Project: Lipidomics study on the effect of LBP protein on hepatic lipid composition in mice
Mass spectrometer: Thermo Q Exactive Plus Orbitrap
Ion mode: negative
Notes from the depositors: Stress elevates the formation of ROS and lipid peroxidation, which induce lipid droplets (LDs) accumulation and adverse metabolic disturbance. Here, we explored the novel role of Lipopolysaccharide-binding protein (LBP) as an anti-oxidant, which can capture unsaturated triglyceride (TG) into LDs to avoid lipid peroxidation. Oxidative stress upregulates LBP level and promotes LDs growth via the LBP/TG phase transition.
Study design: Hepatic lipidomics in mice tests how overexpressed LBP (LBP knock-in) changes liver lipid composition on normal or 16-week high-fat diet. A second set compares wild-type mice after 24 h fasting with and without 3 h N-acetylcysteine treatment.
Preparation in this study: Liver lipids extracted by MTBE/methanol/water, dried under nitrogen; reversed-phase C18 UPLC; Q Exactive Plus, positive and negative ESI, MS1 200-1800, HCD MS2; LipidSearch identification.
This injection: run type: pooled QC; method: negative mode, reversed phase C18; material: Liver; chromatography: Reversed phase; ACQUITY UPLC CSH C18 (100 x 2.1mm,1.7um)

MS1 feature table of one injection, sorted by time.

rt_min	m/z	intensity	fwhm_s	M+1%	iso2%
10.43	715.5129	2.9e5	11	-	-
10.43	1236.8019	2.1e5	7	-	-
10.43	620.5239	1.2e5	8	-	-
10.45	610.5425	1.1e6	5	35	-
10.45	1099.2732	8.8e5	5	86	99
10.45	728.5141	7.5e5	8	-	-
10.45	583.5142	6.7e5	11	-	-
10.45	239.0595	3.8e5	4	-	-
10.45	223.0278	3.7e5	7	-	-
10.45	899.5841	2.5e5	9	-	-
10.45	301.2190	2.5e5	9	-	-
10.45	878.5153	2.3e5	8	44	-
10.45	704.5193	2.3e5	12	-	-
10.45	748.5273	2.1e5	13	-	-
10.45	741.5262	1.9e5	15	-	-
10.45	661.5056	1.5e5	7	-	-
10.45	391.2256	9.0e4	36	-	-
10.45	291.0413	8.7e4	11	-	-
10.47	265.1478	1.0e6	12	15	-
10.47	613.5169	1.0e6	5	43	-
10.47	208.0645	6.6e5	11	-	-
10.47	819.5739	5.2e5	9	-	-
10.47	550.5204	3.9e5	5	-	-
10.47	796.5854	3.8e5	5	41	-
10.47	1233.7341	3.4e5	21	67	-
10.47	664.5134	2.8e5	5	-	-
10.47	667.4970	2.5e5	5	-	-
10.47	710.5048	2.4e5	4	-	-
10.47	294.1792	2.2e5	9	-	-
10.47	788.5221	1.9e5	9	-	-
10.47	572.4828	1.6e5	9	-	-
10.47	741.4366	1.6e5	8	-	-
10.47	826.4999	1.2e5	8	-	-
10.47	201.0762	8.8e4	34	-	-
10.47	599.5023	8.6e4	22	-	-
10.50	711.5218	8.5e5	7	50	18
10.50	754.5319	7.7e5	8	-	-
10.50	765.4416	6.7e5	8	61	20
10.50	848.5425	6.1e5	7	52	-
10.50	866.6286	5.7e5	9	68	-
